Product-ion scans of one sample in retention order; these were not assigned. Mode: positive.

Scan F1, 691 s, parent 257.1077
115.084:46 119.140:43 165.124:60 179.047:54 184.076:66 185.119:54 232.212:54 239.146:100

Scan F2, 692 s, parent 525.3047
112.052:83 129.984:78 184.895:81 216.926:53 226.955:61 228.198:75 248.235:57 256.263:61 261.127:51 296.159:53 311.260:65 333.958:56 348.143:47 383.333:52 390.919:58 391.911:48 405.212:66 440.944:71 441.166:71 455.267:51 456.329:64 472.651:74 483.348:71 489.793:55 490.811:66 507.272:60 516.544:70 522.330:47 522.594:100 523.290:96 523.435:71 523.595:60 523.740:49

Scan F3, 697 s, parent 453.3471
113.059:9 179.079:9 187.037:100 188.042:9 189.046:7 209.038:8 223.111:8 277.147:8 285.822:7 315.005:9 315.122:10 351.748:6 353.179:6 362.925:6 363.209:6 365.119:6 379.010:9 381.341:7 382.301:7 385.305:7 393.212:6 401.312:7 410.483:6 410.959:8 413.261:17 419.243:8 448.765:7 450.195:6 451.215:13 451.259:10 451.357:7

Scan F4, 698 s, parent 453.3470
187.037:100 188.041:8 205.043:8 209.953:4 347.285:4 365.362:4 370.043:5 391.930:4 398.154:5 402.976:4 417.112:4 419.269:5 436.460:4 451.215:12

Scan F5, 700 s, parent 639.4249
151.091:40 169.175:49 200.098:44 226.950:77 232.973:53 264.277:47 270.314:38 287.146:38 310.309:53 328.151:40 333.954:36 336.927:41 351.349:43 366.432:37 371.169:38 417.303:36 441.257:36 479.670:44 498.154:41 504.819:41 529.593:36 537.294:44 555.228:36 567.313:37 568.962:57 569.327:72 569.394:46 570.316:100 576.583:36 596.187:36 619.415:41 633.722:37 635.068:46 636.372:41 636.421:42 637.111:36

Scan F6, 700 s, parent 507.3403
111.043:82 118.842:34 188.101:48 196.972:54 200.101:50 210.115:56 243.118:78 250.024:38 306.898:62 311.695:50 317.132:53 337.073:50 348.098:47 355.141:38 381.182:71 403.164:43 421.230:34 423.118:42 428.257:35 432.351:39 437.231:100 438.231:47 441.249:53 442.298:47 458.277:39 469.328:45 469.382:34 474.296:45 475.800:35 504.278:62 504.801:39 505.181:38 505.257:45 505.319:39 505.367:60 505.445:39

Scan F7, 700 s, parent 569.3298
157.135:18 168.085:19 191.125:22 214.119:21 226.950:100 233.031:21 257.101:27 265.971:27 266.289:25 284.295:54 294.938:19 305.158:19 305.249:21 327.107:17 348.068:21 361.978:18 362.927:69 390.345:20 401.941:18 424.453:21 430.913:59 431.923:23 436.930:18 437.238:21 449.296:17 481.253:21 496.406:19 501.298:18 506.788:23 516.987:19 547.129:18 550.555:53 552.563:19 566.350:19 566.829:26 567.301:29

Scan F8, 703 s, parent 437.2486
149.030:66 162.996:82 165.012:90 226.952:82 236.981:77 243.888:74 244.192:72 253.092:92 265.965:72 295.146:82 341.349:100 355.910:59 372.167:57 412.202:74 432.004:82 435.200:90

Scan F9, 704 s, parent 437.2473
120.942:70 178.882:93 205.073:90 217.929:72 238.785:58 273.065:95 283.268:67 320.160:100 328.757:65 329.125:87 337.650:77 367.213:73 371.227:70 376.357:65 378.843:58 432.823:60 434.219:58 434.322:63 435.190:60 435.247:62 435.382:60

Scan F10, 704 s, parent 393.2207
129.988:52 149.022:52 158.960:50 167.026:55 171.067:36 177.838:51 197.073:56 252.298:43 265.323:36 265.968:41 283.174:36 291.194:53 303.832:37 313.954:62 323.215:45 357.431:47 379.347:47 389.877:52 390.946:39 391.188:100

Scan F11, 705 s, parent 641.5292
128.061:6 139.034:4 151.970:4 156.890:4 251.205:5 266.972:4 277.047:5 287.236:6 314.900:5 318.237:4 339.279:5 340.365:5 363.926:6 367.380:5 371.165:5 427.755:4 435.305:5 436.951:5 441.228:4 454.485:5 475.948:5 519.151:4 525.020:4 540.605:5 541.526:5 553.326:5 557.532:5 566.928:6 571.318:15 582.385:4 584.268:4 626.605:5 630.206:5 638.207:5 638.463:4 639.407:100

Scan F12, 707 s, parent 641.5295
129.986:4 132.986:5 142.055:5 186.087:4 227.957:5 232.986:4 233.110:5 252.174:5 264.269:4 275.041:5 283.264:6 310.306:4 313.274:5 328.912:5 338.276:5 338.664:4 339.290:4 369.351:4 391.198:4 401.944:5 420.279:5 456.307:4 469.941:5 529.254:5 537.871:4 558.359:4 571.291:4 571.333:4 607.863:4 639.228:9 639.293:5 639.406:100 639.494:4 639.605:5 639.645:5

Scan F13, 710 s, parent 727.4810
95.088:44 115.073:50 129.991:43 149.095:43 151.150:45 165.124:57 226.973:42 263.198:43 274.155:66 285.331:45 292.238:50 317.699:48 349.186:47 358.312:46 423.401:42 441.302:51 447.359:52 449.406:46 475.241:43 484.016:42 499.367:48 516.119:43 525.285:63 528.861:42 590.542:49 617.506:44 642.535:50 657.383:59 658.380:44 663.523:47 685.440:67 686.445:100 725.460:81 725.506:89 725.827:65 725.972:49

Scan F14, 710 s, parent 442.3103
141.054:65 168.142:47 207.178:62 214.122:80 231.134:64 259.077:65 259.154:99 261.175:54 266.137:55 266.969:51 273.102:74 275.114:50 309.102:65 315.151:49 317.100:59 345.316:53 348.176:55 385.295:61 393.097:47 397.218:70 398.230:68 399.975:70 430.773:77 437.796:82 439.221:65 439.265:69 439.335:46 440.235:100 440.301:49 440.343:49

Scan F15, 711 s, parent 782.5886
122.098:8 124.996:5 146.982:37 184.074:100 185.076:10 220.173:6 336.223:6 343.898:6 350.172:5 353.233:5 446.796:5 467.250:5 467.303:5 508.936:9 522.346:6 558.942:5 577.518:27 578.524:8 579.518:7 599.500:9 600.501:9 642.514:16 643.523:6 644.599:5 647.565:6 650.109:5 715.583:10 723.487:7 724.497:6 756.546:6 757.537:7 757.970:5 760.650:5 778.532:8 779.514:8 780.552:15

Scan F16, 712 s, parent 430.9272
140.995:7 151.096:12 158.969:8 165.092:10 191.103:7 205.123:9 208.963:8 214.107:8 226.951:100 226.982:12 227.955:9 228.957:9 233.150:10 247.167:13 257.095:8 260.086:10 292.962:8 294.948:7 296.032:7 311.289:9 317.163:8 345.157:7 349.179:8 363.194:8 407.875:8 411.354:12 415.260:6 428.360:10 429.118:7 429.173:19 429.279:14 429.313:40 429.374:26

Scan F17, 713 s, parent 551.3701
130.158:30 155.064:26 156.085:48 167.122:33 186.084:39 236.264:34 259.077:26 266.291:35 271.152:27 272.155:27 282.294:36 287.142:30 298.357:100 306.975:29 315.178:29 349.186:30 388.433:47 414.908:29 419.345:26 468.146:35 475.054:26 476.321:28 481.268:95 482.017:26 482.263:32 485.395:30 487.255:26 503.251:27 503.282:27 505.413:30 508.558:32 510.471:33 516.295:26 549.253:27 549.338:41 549.504:39

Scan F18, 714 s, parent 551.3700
122.096:37 133.082:45 156.075:38 187.054:45 199.096:37 210.115:45 227.951:40 236.240:48 259.166:37 265.958:44 268.293:49 282.953:55 283.274:45 287.141:87 345.911:60 352.331:39 371.161:43 383.204:52 399.207:46 418.909:45 432.769:48 460.007:40 461.985:37 481.259:100 503.242:36 504.367:47 516.675:50 519.829:56 523.357:37 531.517:45 533.004:36 548.358:58 549.211:42 549.298:43 549.344:95 549.598:48

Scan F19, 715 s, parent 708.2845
123.114:8 158.964:12 219.098:8 226.951:8 230.968:8 284.183:8 315.049:7 337.155:8 337.277:10 373.238:9 402.206:8 404.927:7 411.019:8 418.117:8 431.921:8 446.888:8 481.240:7 566.882:17 613.178:8 640.612:8 641.510:100 642.515:43 644.522:8 649.561:8 651.203:13 655.232:8 664.066:7 667.239:41 668.245:19 669.236:38 670.238:24 670.454:9 704.523:11 705.388:12 706.481:14 706.567:10

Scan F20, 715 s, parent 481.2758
122.098:51 149.027:47 209.041:35 223.064:46 275.157:31 294.330:48 338.807:36 352.421:40 352.824:34 392.116:38 393.223:44 395.001:38 397.186:33 414.965:37 417.128:34 427.184:47 434.331:32 436.215:43 439.129:30 439.233:30 441.120:34 441.295:100 442.294:36 443.299:31 445.409:38 446.295:59 461.280:35 461.660:34 467.428:64 476.004:31 478.212:31 478.282:49 479.305:34 479.456:34

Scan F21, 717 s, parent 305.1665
181.985:23 193.199:33 217.850:34 242.151:26 243.152:37 260.963:24 261.304:27 277.031:24 286.192:37 294.019:27 295.149:46 303.108:100 303.139:81 303.229:26

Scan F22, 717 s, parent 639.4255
135.116:49 156.176:43 159.965:47 174.937:43 226.948:99 243.946:51 262.160:48 265.958:45 283.262:65 284.276:50 294.948:46 297.118:49 300.999:49 311.297:64 319.189:53 327.122:49 332.694:60 340.314:64 362.928:45 366.893:48 367.373:51 379.925:68 432.926:70 437.138:44 453.858:48 508.136:44 513.109:44 514.971:48 569.315:81 570.310:78 570.905:44 583.701:47 597.164:47 636.635:56 636.871:49 637.344:100

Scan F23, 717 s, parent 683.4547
208.759:34 226.946:83 227.063:46 241.198:37 262.176:34 265.960:39 273.075:46 287.148:42 301.119:38 372.270:43 385.744:38 407.317:39 413.236:40 414.179:38 424.445:35 430.331:49 444.460:36 482.834:38 513.221:36 518.336:34 557.302:42 613.328:44 614.343:50 615.502:100 616.508:48 616.548:34 617.512:54 634.581:45 648.937:42 649.145:34 678.959:49 679.452:46 680.418:34 681.315:45 681.426:86 681.595:39

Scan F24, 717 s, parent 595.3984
145.083:39 158.970:40 161.974:39 179.007:55 184.887:35 226.945:54 232.091:36 251.199:39 265.966:45 289.117:34 395.016:34 403.216:47 437.866:44 442.303:35 453.286:44 465.713:36 525.189:34 525.286:100 526.297:37 527.294:39 529.291:36 548.512:40 548.596:34 549.393:33 555.457:39 558.552:37 559.365:46 566.327:47 570.857:50 576.574:64 584.138:39 591.359:37 591.395:50 592.322:39 592.869:35 593.499:35

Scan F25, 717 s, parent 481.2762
163.106:43 172.143:48 204.117:37 207.141:48 217.104:44 218.120:48 226.952:47 259.112:37 285.032:49 311.211:60 313.095:32 344.857:38 348.016:55 353.149:43 358.987:34 380.208:34 386.897:34 387.246:49 393.125:36 411.225:56 420.234:46 425.384:38 438.348:89 439.249:42 441.299:100 441.508:47 442.298:32 443.317:41 448.281:55 449.056:41 478.249:43 478.299:39 479.156:36 479.348:53 479.426:44

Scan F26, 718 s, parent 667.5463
124.831:26 156.952:27 158.971:34 189.087:29 226.952:58 257.932:35 289.087:26 294.941:28 311.290:52 362.926:55 365.127:28 383.262:87 393.050:26 417.251:28 468.280:29 469.262:33 498.896:26 506.927:29 528.848:29 530.854:37 533.171:31 533.304:27 566.778:28 573.442:26 581.282:28 599.320:41 601.348:31 614.829:29 629.867:34 632.391:30 634.870:27 648.431:30 663.433:50 663.662:29 665.452:100 665.558:65

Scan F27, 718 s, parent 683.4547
140.153:45 150.928:41 172.112:39 209.035:48 217.105:38 226.949:46 243.118:44 243.217:38 250.950:39 257.107:45 265.962:40 271.152:44 280.179:49 317.205:39 383.419:42 482.905:42 497.866:51 541.435:43 545.957:39 547.413:39 556.866:42 557.448:39 593.859:42 597.340:39 601.299:56 614.330:63 616.495:50 617.507:100 618.514:39 634.655:44 664.482:43 679.469:65 680.480:84 680.745:44 681.235:41 681.361:39

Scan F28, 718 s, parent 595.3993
99.041:25 129.076:27 133.089:29 143.065:24 147.001:29 155.067:34 203.827:25 217.105:25 224.931:27 250.151:27 259.115:24 261.108:24 264.274:54 268.955:34 290.215:31 303.136:27 336.939:25 393.899:25 395.100:25 444.163:27 462.859:35 509.276:57 510.270:25 512.190:28 525.287:100 536.511:30 548.261:24 552.611:30 556.349:30 577.599:29 581.431:26 592.352:31 592.392:27 592.880:36 593.398:76 593.441:56

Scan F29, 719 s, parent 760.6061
124.999:7 158.964:5 184.074:100 186.080:4 226.953:9 552.498:5 694.546:4 757.482:6 757.547:6 758.543:8

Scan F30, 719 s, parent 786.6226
148.986:6 184.075:100 185.075:12 600.503:5 782.565:12 783.573:18 784.582:7

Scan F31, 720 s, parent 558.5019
158.966:63 159.038:56 163.111:51 226.951:73 243.118:57 289.927:73 294.941:70 350.433:56 352.894:100 366.939:63 371.231:48 386.026:75 391.156:48 405.080:73 422.882:61 443.727:51 451.861:67 469.185:57 469.310:48 491.247:57 494.357:61 498.972:53 499.377:61 507.281:75 515.306:49 531.826:56 555.333:82 556.270:59 556.304:86 556.439:66 556.791:61

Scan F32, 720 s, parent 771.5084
121.105:9 125.002:10 129.998:9 135.117:10 146.980:13 158.961:9 184.074:26 226.950:100 227.957:9 240.245:12 257.255:9 265.249:9 292.960:9 293.205:9 294.931:10 313.849:8 337.270:26 349.172:11 362.925:13 403.057:8 430.918:22 493.238:10 498.897:11 498.950:8 503.971:10 566.897:11 601.500:9 667.533:11 707.464:11 750.485:10 751.668:9 768.504:9 768.588:14 769.563:14 769.618:13 769.720:17

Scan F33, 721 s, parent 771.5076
137.131:31 146.980:25 158.963:86 184.072:45 216.976:31 226.952:100 239.234:26 244.180:35 292.959:28 294.939:31 325.896:34 337.271:76 337.322:33 357.150:26 362.930:49 408.145:31 414.281:30 430.914:61 431.943:38 439.219:29 445.274:26 449.170:27 463.376:26 495.427:27 498.890:78 551.503:29 566.887:79 634.875:97 668.519:30 767.453:27 767.611:31 768.602:79 769.435:41 769.479:49 769.584:42 769.635:26

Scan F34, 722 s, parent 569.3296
158.968:19 159.968:13 167.088:16 226.952:66 227.951:17 240.229:14 250.856:14 265.960:15 294.936:42 295.987:19 362.927:100 363.039:17 363.930:24 364.929:18 385.010:13 387.242:15 396.956:16 430.913:37 437.296:13 441.930:13 446.215:15 477.942:19 485.198:14 503.153:13 526.941:13 527.453:14 529.030:15 540.296:20 548.293:14 566.338:13 566.521:17 566.805:18 567.023:16 567.246:19 567.307:22 567.443:13

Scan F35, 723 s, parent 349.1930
122.093:24 133.084:16 143.105:18 164.955:22 174.944:17 175.105:17 201.225:16 210.265:15 214.964:35 226.952:18 229.118:15 236.142:15 238.106:18 278.932:22 281.953:20 282.959:19 283.217:22 286.989:20 300.846:15 305.265:20 345.201:14 346.129:14 347.130:37 347.172:100

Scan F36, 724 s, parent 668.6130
149.046:63 174.997:44 206.111:39 215.104:50 219.079:39 226.952:98 227.095:65 235.174:46 249.172:40 265.955:45 281.052:41 283.255:51 295.186:44 295.970:58 303.128:41 304.974:39 311.301:54 318.294:41 330.205:41 331.102:58 371.978:49 399.222:45 430.913:100 489.312:44 490.470:42 498.913:44 503.585:68 545.282:63 553.358:45 559.186:52 588.319:44 653.129:49 665.552:43

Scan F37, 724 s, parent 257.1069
129.986:100 167.083:56 185.119:75 187.100:51 239.154:62 247.955:82 255.070:89 255.194:56

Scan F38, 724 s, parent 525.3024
133.080:46 161.967:48 165.050:38 189.087:48 200.886:42 214.084:63 241.179:53 244.210:52 265.968:70 271.119:50 287.910:63 291.221:52 305.147:48 327.197:60 328.205:64 335.825:72 376.156:47 393.195:52 395.166:47 455.314:38 456.366:45 457.305:46 487.936:42 492.790:66 493.444:39 495.289:43 522.188:40 522.265:55 522.315:63 522.346:45 522.594:100 523.290:52 523.331:49 523.594:46 523.643:63 523.789:48

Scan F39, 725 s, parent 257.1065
148.978:42 167.083:48 172.112:58 177.109:46 187.057:53 188.059:54 189.881:59 192.942:40 213.203:53 214.999:63 219.014:40 241.167:38 255.180:100

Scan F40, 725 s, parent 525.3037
108.080:50 149.100:36 184.889:58 253.063:46 268.296:63 269.098:49 280.102:50 284.910:48 317.117:43 320.855:49 326.283:50 331.254:40 347.144:66 350.387:39 351.177:37 365.183:47 381.310:47 386.979:35 420.250:36 436.717:37 437.250:55 439.193:56 441.181:54 454.171:55 455.322:28 457.301:41 467.384:54 483.280:39 504.532:35 519.668:39 522.305:100 522.605:58 523.282:38 523.352:42 523.608:52

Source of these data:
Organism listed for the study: Homo sapiens
MS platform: maXis
Preparation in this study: Samples extracted with ethyl acetate or methanol; analysed by LC-MS/MS on a maXis qTOF instrument.
Sample: extract: ethyl acetate; clinical group: cystic fibrosis
Study: Lung cysticFibrosis tandemMS
Accession: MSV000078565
